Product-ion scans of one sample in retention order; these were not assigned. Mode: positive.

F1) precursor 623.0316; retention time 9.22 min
strong (>30%): 477.987 540.003 623.032
medium (5-30%): 289.932 331.943 351.950 393.963 413.971 415.966 455.982 475.989 541.005 558.015
weak (<5%): 352.936 373.958 395.958 457.982 559.021

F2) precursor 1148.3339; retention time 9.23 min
strong (>30%): 299.050 355.061 356.062 359.021 371.093 429.084
medium (5-30%): 223.048 239.082 281.038 284.997 285.998 297.072 300.051 341.011 357.060 358.061 360.021 361.018 372.096 373.092 415.031 430.083 431.082 445.116 446.116 447.110 503.103
weak (<5%): 167.032 301.046

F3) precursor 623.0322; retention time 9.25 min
strong (>30%): 540.004 623.032
medium (5-30%): 289.930 331.944 351.951 393.964 413.970 415.968 455.984 457.976 475.990 477.986 541.009 558.018
weak (<5%): 269.925 291.926 478.980

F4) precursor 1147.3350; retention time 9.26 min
strong (>30%): 355.061 356.063 359.021 371.092 429.084
medium (5-30%): 223.048 239.078 281.041 284.997 297.071 299.051 300.051 341.009 357.061 358.061 360.019 361.019 372.095 373.089 374.087 430.087 431.081 432.078 445.113 446.115 447.112 503.104
weak (<5%): 167.037 301.051 415.034

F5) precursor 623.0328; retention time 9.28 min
strong (>30%): 477.986 540.004 623.032
medium (5-30%): 289.931 331.946 351.949 393.964 413.972 415.966 455.980 457.979 475.989 541.007 558.015
weak (<5%): 373.958 478.990

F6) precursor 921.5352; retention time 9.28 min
strong (>30%): 625.222 643.232 644.234 645.232 921.533
medium (5-30%): 583.212 584.209 626.225 627.220 628.222 642.225 646.234

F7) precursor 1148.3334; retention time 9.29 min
strong (>30%): 355.062 359.020 371.094
medium (5-30%): 223.048 225.028 281.039 284.998 297.073 299.051 300.049 341.012 356.064 357.061 360.022 372.095 373.089 429.083 430.083 431.080 445.115 446.116 447.111
weak (<5%): 221.067 239.082 301.051 503.105

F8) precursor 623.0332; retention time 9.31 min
strong (>30%): 477.987 540.005 623.032
medium (5-30%): 329.948 331.944 351.953 393.963 413.972 415.966 455.985 475.990 541.007 558.017
weak (<5%): 269.927 287.937 289.932 291.927 373.954 457.981 478.986 559.017

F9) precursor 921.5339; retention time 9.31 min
strong (>30%): 625.221 643.233 644.235 645.233 921.536
medium (5-30%): 583.209 584.211 626.228 627.221 628.223 642.224 646.230

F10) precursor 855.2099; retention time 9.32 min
strong (>30%): 855.211
medium (5-30%): 223.049 225.042 266.985 299.049 300.050 355.062 356.062 357.059 359.022 360.022 361.019 371.094 372.093 373.091 429.083 430.086
weak (<5%): 149.023 167.035 224.050 281.039 283.036 284.998 286.001 286.995 341.010 342.009 358.059 359.051 362.020 374.093 431.081 445.107 446.117 447.115 668.604

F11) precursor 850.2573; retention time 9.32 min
strong (>30%): 299.051 355.061 356.062 359.022
medium (5-30%): 223.048 224.049 239.081 266.985 281.038 284.996 285.997 297.073 300.051 357.060 360.021 371.094 372.093 373.077 415.028 429.088 430.085 431.080 445.116 447.109
weak (<5%): 225.029 286.997 341.009 358.061 446.111

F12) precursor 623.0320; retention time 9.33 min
strong (>30%): 477.984 540.004 623.032
medium (5-30%): 331.944 393.963 395.960 413.970 415.966 455.982 475.991 541.005 558.015
weak (<5%): 290.914 291.930 333.939 351.952 457.984

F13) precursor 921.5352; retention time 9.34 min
strong (>30%): 625.221 643.232 644.234 645.231 921.533
medium (5-30%): 583.212 626.223 627.224 642.226 646.235
weak (<5%): 584.217

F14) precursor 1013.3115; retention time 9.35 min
strong (>30%): 237.065 299.050 355.061 359.019 371.094 429.085
medium (5-30%): 167.037 221.068 223.049 225.027 238.065 239.063 284.997 297.069 300.052 312.089 341.007 356.060 357.062 360.023 361.021 372.094 373.085 374.080 415.031 430.085 431.087 445.116 446.117 503.105
weak (<5%): 266.987 281.039 311.088 447.117 504.105 945.516

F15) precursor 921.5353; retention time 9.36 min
strong (>30%): 625.224 643.231 644.233 645.231
medium (5-30%): 583.210 584.213 626.225 627.224 642.228 646.234 921.537
weak (<5%): 585.211 628.222

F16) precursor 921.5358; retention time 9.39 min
strong (>30%): 625.222 643.232 644.233 645.229
medium (5-30%): 583.211 626.224 627.222 642.227 646.234 921.532

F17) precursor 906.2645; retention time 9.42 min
strong (>30%): 239.081 299.051 355.063 356.063 359.021 429.084
medium (5-30%): 147.042 149.023 167.035 221.067 223.069 225.028 226.027 240.083 281.040 285.000 295.089 300.049 301.051 313.101 341.008 342.009 343.006 357.060 360.022 361.019 373.073 415.028 416.034 418.988 430.084 431.081 432.084 489.055 503.106
weak (<5%): 222.069

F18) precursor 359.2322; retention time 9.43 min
strong (>30%): 359.233
medium (5-30%): 357.198
weak (<5%): 90.947 109.038

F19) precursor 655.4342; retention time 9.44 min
strong (>30%): 460.292 655.434
medium (5-30%): 417.233 445.266 446.269 461.294
weak (<5%): 443.288

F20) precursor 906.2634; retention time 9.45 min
strong (>30%): 239.080 299.051 355.061 356.063 359.021 429.083 430.081
medium (5-30%): 149.023 167.035 221.070 222.069 225.028 226.029 227.027 240.083 281.041 284.999 295.093 296.096 300.050 301.049 313.102 341.008 342.009 357.059 360.020 361.016 415.029 416.033 418.984 431.079 432.081 489.050 503.105 504.103
weak (<5%): 282.039

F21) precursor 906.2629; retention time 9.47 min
strong (>30%): 225.028 239.080 299.052 355.061 356.062 359.021 429.083 430.083
medium (5-30%): 147.045 149.023 167.035 207.017 221.069 240.080 281.039 284.999 295.091 300.050 301.052 341.010 342.010 343.006 357.060 360.019 361.021 415.031 418.986 431.080 489.053 503.101
weak (<5%): 222.072 241.079 266.986 303.007 400.983 416.033

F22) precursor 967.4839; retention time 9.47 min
strong (>30%): 669.174 670.174 671.170 672.173 687.180 689.183
medium (5-30%): 239.085 607.260 608.258 637.147 639.140 673.174 686.176 688.178 690.179 886.559 947.468 948.474 949.477 965.492 967.486
weak (<5%): 627.161 950.464

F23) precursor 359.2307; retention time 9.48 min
strong (>30%): 359.230
medium (5-30%): 90.948 357.195 357.245
weak (<5%): 118.957

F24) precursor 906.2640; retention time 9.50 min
strong (>30%): 221.069 239.080 299.050 355.061 356.063 359.021 429.085 430.084
medium (5-30%): 147.043 149.023 167.035 207.017 222.069 225.027 226.028 240.080 281.038 284.998 295.095 296.095 300.052 301.048 341.009 342.008 357.061 360.020 361.018 400.981 415.031 416.032 431.082 475.008 489.050 503.108
weak (<5%): 286.001 418.992

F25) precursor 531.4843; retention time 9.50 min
strong (>30%): 531.483
medium (5-30%): 158.944
weak (<5%): 90.948 192.886 220.088 226.933 250.245 270.942 529.358

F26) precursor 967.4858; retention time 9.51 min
strong (>30%): 669.171 670.176 671.171 672.178 687.186 689.179
medium (5-30%): 607.254 609.153 637.145 639.139 673.175 686.174 688.181 690.184 691.189 947.475 948.473 949.473 950.478 965.480 967.490

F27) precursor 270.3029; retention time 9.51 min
strong (>30%): 186.203 270.303
medium (5-30%): 204.044 226.236
weak (<5%): 133.952 185.195 199.086 230.127

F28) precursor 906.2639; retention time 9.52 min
strong (>30%): 239.080 299.051 355.063 356.061 359.020 429.084 430.084
medium (5-30%): 73.016 147.044 149.023 167.035 221.068 225.027 240.082 281.039 284.998 295.093 300.052 301.050 341.011 342.009 357.060 360.022 361.018 373.076 415.030 416.030 418.985 431.082 489.054
weak (<5%): 207.016 222.069 432.082 503.108 906.257

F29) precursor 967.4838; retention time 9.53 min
strong (>30%): 669.171 670.172 671.169 672.173 687.184 689.176
medium (5-30%): 608.262 637.146 639.142 673.179 686.176 688.183 690.181 947.471 948.478 949.474 950.473 965.488 967.485
weak (<5%): 607.238

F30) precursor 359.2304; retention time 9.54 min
strong (>30%): 359.231
medium (5-30%): 313.190 357.158 357.192
weak (<5%): 158.941 216.165

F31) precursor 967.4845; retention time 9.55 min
strong (>30%): 669.172 670.178 671.168 672.176 687.183 689.182
medium (5-30%): 607.257 627.167 629.158 637.143 639.144 673.182 686.175 688.180 690.183 947.478 948.470 949.473 950.473 965.486 967.487

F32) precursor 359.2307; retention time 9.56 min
strong (>30%): 359.231
medium (5-30%): 90.948 357.194
weak (<5%): 201.057

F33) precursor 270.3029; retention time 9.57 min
strong (>30%): 186.204 270.301
medium (5-30%): 149.072 226.237 227.242 230.121 254.235
weak (<5%): 148.064

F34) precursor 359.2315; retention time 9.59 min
strong (>30%): 359.230
weak (<5%): 121.074 357.256

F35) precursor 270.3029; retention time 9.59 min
strong (>30%): 186.204 270.303
medium (5-30%): 142.141 226.238
weak (<5%): 124.069 184.189

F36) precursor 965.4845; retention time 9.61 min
strong (>30%): 669.171 670.175 671.173 672.176 687.184 688.182 689.180
medium (5-30%): 607.255 637.143 639.143 673.183 686.172 690.188 886.567 947.473 948.476 949.470 950.472 965.489
weak (<5%): 608.265 627.165

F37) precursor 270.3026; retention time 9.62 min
strong (>30%): 186.202 270.305
medium (5-30%): 102.102 226.239
weak (<5%): 111.077 142.137 184.184 187.208 204.044 230.131

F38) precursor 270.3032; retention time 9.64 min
strong (>30%): 186.203 270.303
medium (5-30%): 102.101 187.211 226.236 230.130
weak (<5%): 69.037 213.100 231.123 254.047

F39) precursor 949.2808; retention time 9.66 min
strong (>30%): 225.028 239.080 299.052 355.062 356.063 359.020 429.084 430.085
medium (5-30%): 73.016 147.042 149.023 167.036 207.016 221.069 226.028 240.086 241.073 281.038 282.042 295.093 300.051 301.049 313.106 341.009 342.009 343.006 357.057 360.023 361.020 415.031 417.033 418.987 431.083 489.055 503.107 673.239

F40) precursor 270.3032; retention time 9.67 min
strong (>30%): 270.303
medium (5-30%): 186.204 187.207 226.237 227.243
weak (<5%): 100.085 184.188

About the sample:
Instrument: maXis
Method: C18 reversed phase LC-MS/MS, maXis Q-TOF, ESI
Run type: blank
Study: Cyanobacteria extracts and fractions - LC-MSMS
